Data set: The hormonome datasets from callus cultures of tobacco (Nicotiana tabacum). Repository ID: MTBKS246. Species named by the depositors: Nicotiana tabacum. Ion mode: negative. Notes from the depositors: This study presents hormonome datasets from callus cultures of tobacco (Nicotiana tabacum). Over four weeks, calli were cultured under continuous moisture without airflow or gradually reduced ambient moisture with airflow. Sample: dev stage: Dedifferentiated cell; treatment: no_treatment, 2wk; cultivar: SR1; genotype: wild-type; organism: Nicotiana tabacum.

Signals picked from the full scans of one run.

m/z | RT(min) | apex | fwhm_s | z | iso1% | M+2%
333.100 | 17.68 | 1.8e3 | 12 | - | - | -
331.240 | 17.69 | 1.0e6 | 6 | - | - | -
333.245 | 17.69 | 8.4e3 | 5 | - | - | -
333.110 | 17.69 | 7.0e3 | 8 | - | - | -
331.148 | 17.73 | 8.7e3 | 8 | - | - | -
333.228 | 17.77 | 1.4e3 | 4 | - | - | -
333.147 | 17.78 | 4.1e3 | 8 | - | - | -
333.182 | 17.79 | 3.0e3 | 16 | - | - | -
333.119 | 17.79 | 2.8e3 | 17 | - | - | -
333.099 | 17.79 | 1.4e3 | 2 | - | - | -
331.192 | 17.82 | 2.8e3 | 5 | - | - | -
333.245 | 17.85 | 2.4e3 | 4 | - | - | -
333.022 | 17.87 | 1.5e3 | 3 | - | - | -
333.207 | 17.90 | 1.4e3 | 3 | - | - | -
331.177 | 17.91 | 7.7e4 | 17 | - | - | -
331.203 | 17.92 | 3.3e4 | 6 | - | - | -
331.133 | 17.97 | 3.7e3 | 5 | - | - | -
333.207 | 17.97 | 2.6e3 | 2 | - | - | -
333.168 | 18.01 | 2.8e6 | 6 | - | - | -
331.249 | 18.03 | 4.4e4 | 6 | - | - | -
333.185 | 18.04 | 1.3e4 | 6 | - | - | -
331.120 | 18.04 | 5.6e3 | 27 | - | - | -
331.095 | 18.06 | 2.8e3 | 9 | - | - | -
331.167 | 18.09 | 5.4e3 | 10 | - | - | -
333.119 | 18.12 | 2.1e3 | 3 | - | - | -
333.111 | 18.15 | 1.6e3 | 3 | - | - | -
331.148 | 18.17 | 5.4e3 | 9 | - | - | -
331.192 | 18.17 | 1.6e3 | 6 | - | - | -
333.284 | 18.18 | 2.1e3 | 4 | - | - | -
333.100 | 18.18 | 1.6e3 | 6 | - | - | -
331.249 | 18.19 | 3.9e4 | 6 | - | - | -
331.131 | 18.25 | 2.9e3 | 3 | - | - | -
333.023 | 18.26 | 1.7e3 | 2 | - | - | -
333.111 | 18.26 | 1.4e3 | 5 | - | - | -
333.075 | 18.29 | 2.5e3 | 12 | - | - | -
331.177 | 18.29 | 9.5e4 | 9 | - | - | -
331.153 | 18.29 | 3.0e4 | 8 | - | - | -
333.182 | 18.30 | 2.7e3 | 6 | - | - | -
331.131 | 18.36 | 1.7e3 | 3 | - | - | -
331.203 | 18.37 | 4.7e3 | 10 | - | - | -
331.192 | 18.37 | 1.7e3 | 5 | - | - | -
333.229 | 18.38 | 5.1e3 | 11 | - | - | -
331.167 | 18.40 | 1.9e3 | 8 | - | - | -
333.182 | 18.42 | 1.7e3 | 6 | - | - | -
333.192 | 18.45 | 2.7e4 | 6 | - | - | -
331.140 | 18.49 | 8.9e3 | 8 | - | - | -
322.203 | 18.52 | 7.7e3 | 3 | - | - | -
328.149 | 18.52 | 2.4e3 | 3 | - | - | -
322.094 | 18.53 | 1.1e3 | 3 | - | - | -
322.151 | 18.55 | 6.8e3 | 5 | - | - | -
322.142 | 18.55 | 4.2e3 | 4 | - | - | -
322.130 | 18.57 | 2.1e3 | 5 | - | - | -
328.222 | 18.58 | 6.1e5 | 7 | - | - | -
322.151 | 18.66 | 1.5e3 | 3 | - | - | -
328.177 | 18.68 | 6.1e3 | 9 | - | - | -
328.120 | 18.70 | 3.9e3 | 11 | - | - | -
322.143 | 18.71 | 4.9e3 | 5 | - | - | -
328.157 | 18.74 | 1.4e3 | 2 | - | - | -
328.168 | 18.74 | 1.4e3 | 5 | - | - | -
322.239 | 18.75 | 3.7e3 | 6 | - | - | -
328.196 | 18.81 | 2.9e3 | 4 | - | - | -
328.139 | 18.82 | 5.2e3 | 7 | - | - | -
328.223 | 18.87 | 7.4e5 | 8 | - | - | -
322.140 | 18.91 | 1.2e3 | 3 | - | - | -
328.053 | 18.91 | 1.5e3 | 4 | - | - | -
322.130 | 18.92 | 1.8e3 | 3 | - | - | -
322.187 | 18.93 | 5.7e3 | 6 | - | - | -
322.203 | 19.03 | 4.5e3 | 8 | - | - | -
322.142 | 19.04 | 2.8e3 | 8 | - | - | -
322.239 | 19.05 | 3.8e3 | 6 | - | - | -
328.149 | 19.08 | 3.9e3 | 12 | - | - | -
322.130 | 19.12 | 1.5e3 | 6 | - | - | -
328.120 | 19.17 | 4.1e3 | 10 | - | - | -
328.130 | 19.19 | 3.8e3 | 5 | - | - | -
322.166 | 19.22 | 1.2e4 | 8 | - | - | -
322.094 | 19.23 | 2.0e3 | 11 | - | - | -
328.222 | 19.30 | 4.2e5 | 7 | - | - | -
322.130 | 19.32 | 1.9e3 | 5 | - | - | -
328.177 | 19.41 | 6.4e3 | 7 | - | - | -
322.151 | 19.44 | 1.4e3 | 3 | - | - | -
328.120 | 19.44 | 3.0e3 | 4 | - | - | -
322.143 | 19.46 | 4.7e3 | 7 | - | - | -
322.107 | 19.50 | 4.7e3 | 5 | - | - | -
322.130 | 19.51 | 3.6e3 | 5 | - | - | -
322.175 | 19.52 | 9.5e3 | 9 | - | - | -
328.223 | 19.56 | 6.5e6 | 6 | - | - | -
322.203 | 19.57 | 5.0e5 | 7 | - | - | -
328.185 | 19.59 | 2.2e4 | 10 | - | - | -
322.151 | 19.59 | 1.1e3 | 3 | - | - | -
322.130 | 19.68 | 1.6e3 | 7 | - | - | -
322.188 | 19.70 | 1.3e3 | 4 | - | - | -
328.249 | 19.75 | 2.6e3 | 8 | - | - | -
328.119 | 19.78 | 3.6e3 | 16 | - | - | -
328.140 | 19.78 | 2.3e3 | 10 | - | - | -
322.143 | 19.78 | 4.2e3 | 5 | - | - | -
328.177 | 19.80 | 2.6e3 | 8 | - | - | -
322.175 | 19.87 | 9.3e3 | 8 | - | - | -
328.104 | 19.97 | 1.9e3 | 2 | - | - | -
322.211 | 19.98 | 4.4e3 | 6 | - | - | -
322.187 | 19.99 | 1.1e4 | 6 | - | - | -
328.052 | 20.03 | 1.1e3 | 2 | - | - | -
328.149 | 20.05 | 3.8e3 | 9 | - | - | -
322.136 | 20.06 | 2.5e4 | 8 | - | - | -
328.140 | 20.17 | 7.2e3 | 7 | - | - | -
322.094 | 20.30 | 1.1e3 | 2 | - | - | -
328.176 | 20.37 | 2.4e3 | 11 | - | - | -
328.053 | 20.41 | 1.5e3 | 3 | - | - | -
322.143 | 20.41 | 1.8e3 | 3 | - | - | -
322.212 | 20.42 | 1.2e3 | 3 | - | - | -
